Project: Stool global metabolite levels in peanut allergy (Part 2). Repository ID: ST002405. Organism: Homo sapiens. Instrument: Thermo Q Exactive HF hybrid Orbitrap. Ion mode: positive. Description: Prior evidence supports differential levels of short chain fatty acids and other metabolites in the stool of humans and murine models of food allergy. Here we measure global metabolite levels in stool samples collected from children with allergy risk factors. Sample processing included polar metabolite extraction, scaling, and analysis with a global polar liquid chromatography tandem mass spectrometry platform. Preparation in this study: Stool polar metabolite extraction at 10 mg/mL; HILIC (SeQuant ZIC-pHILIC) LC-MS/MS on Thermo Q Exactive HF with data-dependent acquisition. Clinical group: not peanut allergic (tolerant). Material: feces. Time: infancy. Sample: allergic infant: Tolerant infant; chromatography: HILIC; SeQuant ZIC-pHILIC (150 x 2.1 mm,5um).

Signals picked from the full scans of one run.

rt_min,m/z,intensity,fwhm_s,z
16.54,121.042,3.6e5,7,-
16.54,171.113,1.6e5,15,-
16.56,168.947,2.2e5,23,-
16.56,134.118,1.4e5,24,-
16.58,137.985,1.7e5,9,-
16.58,130.087,1.1e5,15,-
16.60,121.089,8.0e5,8,-
16.60,164.067,2.7e5,6,-
16.60,163.133,2.3e5,25,-
16.63,202.923,1.4e5,36,-
16.65,104.071,5.2e5,28,-
16.65,205.155,1.5e5,24,-
16.65,122.007,1.0e5,16,-
16.67,120.749,2.3e5,25,3
16.67,119.069,1.6e5,10,-
16.67,213.098,1.6e5,32,-
16.67,143.118,1.5e5,14,-
16.67,162.092,1.3e5,14,-
16.67,147.113,1.3e5,14,-
16.67,88.076,1.2e5,5,-
16.67,180.045,1.0e5,12,-
16.69,138.107,2.5e5,9,-
16.69,121.078,2.2e5,6,-
16.69,138.074,1.7e5,28,-
16.71,93.071,5.5e5,16,-
16.71,146.981,2.2e5,10,-
16.73,121.090,9.0e5,13,-
16.76,138.151,1.8e5,13,-
16.78,182.103,1.6e5,15,-
16.78,171.149,1.2e5,18,-
16.80,147.113,3.3e5,21,-
16.80,95.050,2.2e5,17,-
16.80,121.043,2.0e5,6,-
16.80,205.156,1.1e5,16,-
16.82,138.033,1.9e5,17,-
16.82,350.181,1.1e5,24,-
16.84,117.103,3.7e5,21,-
16.84,138.150,2.2e5,22,-
16.84,168.947,2.2e5,17,-
16.84,213.099,1.5e5,45,-
16.84,146.081,1.1e5,23,-
16.86,121.113,2.0e5,22,-
16.86,121.381,1.3e5,25,-
16.86,138.060,1.2e5,6,-
16.88,164.067,2.6e5,17,-
16.88,171.113,2.1e5,19,-
16.88,182.102,2.0e5,16,-
16.88,139.065,1.7e5,42,-
16.88,171.150,1.6e5,13,-
16.88,179.119,1.4e5,14,-
16.88,130.087,1.2e5,16,-
16.90,349.181,3.9e5,23,-
16.90,77.039,2.7e5,13,-
16.90,121.382,2.0e5,12,-
16.90,299.190,1.6e5,16,-
16.90,146.165,1.3e5,15,-
16.90,354.284,1.1e5,13,-
16.92,140.098,8.6e5,48,-
16.92,139.089,7.4e5,53,-
16.94,166.087,1.1e5,19,-
16.97,95.050,2.8e5,28,-
16.97,152.129,2.0e5,28,-
16.97,215.654,1.2e5,20,-
16.97,74.061,1.1e5,8,-
16.99,349.178,4.9e5,63,-
16.99,163.134,2.3e5,22,-
16.99,100.076,2.2e5,18,-
16.99,146.981,2.1e5,18,-
16.99,215.656,2.1e5,7,-
16.99,102.047,1.3e5,15,-
16.99,186.945,1.1e5,15,-
16.99,112.088,1.0e5,23,-
17.01,144.081,7.7e5,38,-
17.01,152.092,2.3e5,39,-
17.01,139.124,1.8e5,35,-
17.01,122.093,1.7e5,27,-
17.01,106.972,1.2e5,5,-
17.01,122.007,1.1e5,6,-
17.05,162.092,2.5e5,9,-
17.05,119.069,2.1e5,19,-
17.05,138.477,1.8e5,43,-
17.05,299.192,1.1e5,13,-
17.07,97.992,3.1e5,37,-
17.07,137.707,3.1e5,32,-
17.07,132.122,2.7e5,16,-
17.07,163.133,2.6e5,21,-
17.07,151.626,1.6e5,10,-
17.07,213.096,1.4e5,5,-
17.09,349.181,4.2e5,38,-
17.09,182.103,2.0e5,27,-
17.09,120.774,1.4e5,12,-
17.09,179.118,1.2e5,6,-
17.11,77.039,2.4e5,22,-
17.11,138.150,2.3e5,22,-
17.11,169.098,2.3e5,20,-
17.11,121.113,2.2e5,18,-
17.11,90.092,1.6e5,40,-
17.11,179.118,1.2e5,25,-
17.14,140.096,5.2e5,45,-
17.14,171.113,1.9e5,16,-
17.14,354.284,1.2e5,40,-
17.14,122.097,1.1e5,14,-
17.16,119.069,1.7e5,18,-
17.20,120.749,2.8e5,15,-
17.20,138.478,2.7e5,17,-
17.20,162.092,2.6e5,15,-
17.20,121.383,2.5e5,17,-
17.20,119.069,1.8e5,7,-
17.20,137.737,1.5e5,27,-
17.20,139.125,1.4e5,22,-
17.20,88.076,1.4e5,16,-
17.20,171.149,1.3e5,7,-
17.20,138.448,1.1e5,26,-
17.22,130.087,2.2e5,20,-
17.22,121.017,1.9e5,27,-
17.22,164.128,1.9e5,26,-
17.22,138.125,1.3e5,21,-
17.22,189.112,1.3e5,8,-
17.24,168.947,2.4e5,25,-
17.24,137.708,1.5e5,12,-
17.24,121.358,1.0e5,25,-
17.24,120.774,1.0e5,18,-
17.26,164.067,3.2e5,28,-
17.26,138.073,1.4e5,20,-
17.26,134.060,1.4e5,27,-
17.26,266.161,1.3e5,25,-
17.26,122.045,1.2e5,12,-
17.26,139.066,1.2e5,27,-
17.28,130.087,1.7e5,14,-
17.28,115.087,1.2e5,4,-
17.30,152.129,1.9e5,20,-
17.30,189.206,1.3e5,15,-
17.32,121.051,2.0e5,12,-
17.32,171.113,1.6e5,31,-
17.32,266.158,1.4e5,18,-
17.32,136.076,1.1e5,34,-
17.34,132.122,1.6e5,7,-
17.34,171.150,1.4e5,31,-
17.34,177.087,1.2e5,4,-
17.38,190.163,8.5e5,7,1
17.38,95.050,2.3e5,13,-
17.38,121.081,1.5e5,31,-
17.38,104.058,1.1e5,19,-
17.42,138.063,5.7e5,9,-
17.42,138.151,1.4e5,15,-
17.42,136.076,1.2e5,13,-
17.44,146.981,1.9e5,24,-
17.44,76.076,1.3e5,23,-
17.44,217.055,1.2e5,29,-
17.49,144.081,3.9e5,15,-
17.49,121.090,3.5e5,6,-
17.49,100.076,2.3e5,24,-
17.49,162.092,1.1e5,9,-
17.51,121.041,7.9e5,11,-
17.51,150.055,7.2e5,54,-
17.51,133.069,2.5e5,9,-
17.51,133.125,2.4e5,23,-
17.51,152.129,2.1e5,22,-
17.51,138.109,2.0e5,41,-
17.51,121.079,1.8e5,43,-
17.51,138.033,1.3e5,9,-
17.53,70.066,3.8e5,10,-
17.53,120.749,1.5e5,10,-
17.53,185.140,1.1e5,11,-
17.57,121.089,7.4e5,5,-
17.57,177.062,4.4e5,23,-
17.57,130.087,1.3e5,15,-
17.57,217.053,1.2e5,30,-
17.59,138.062,6.7e5,12,-
17.59,70.066,4.2e5,16,1
17.59,97.992,1.9e5,11,-
17.59,185.141,1.3e5,14,-
17.61,195.112,2.3e5,27,-
17.61,132.122,1.4e5,13,-
17.61,138.075,1.2e5,10,-
17.61,146.166,1.0e5,38,-
17.63,138.122,6.2e5,8,-
17.63,121.090,5.9e5,18,-
17.63,136.076,1.1e5,34,-
17.65,195.114,2.6e5,23,-
17.65,90.092,1.3e5,18,-
17.67,121.089,5.5e5,6,-
17.67,138.063,5.0e5,9,-
17.67,163.133,2.5e5,40,-
17.69,132.122,1.1e5,34,-
17.72,168.947,1.0e5,5,-
17.74,169.098,2.4e5,28,-
17.74,171.113,1.4e5,28,-
17.76,103.087,4.9e5,24,1
17.78,138.063,3.3e5,10,-
17.78,121.042,3.3e5,8,-
17.78,133.070,1.3e5,10,-
17.80,89.108,1.8e5,9,-
17.84,121.041,4.1e5,9,-
17.84,100.076,2.4e5,20,-
17.84,177.062,1.8e5,6,-
17.87,86.061,4.9e5,33,-
17.87,138.121,3.9e5,19,-
17.87,169.098,2.2e5,6,-
17.89,86.097,2.1e5,7,-
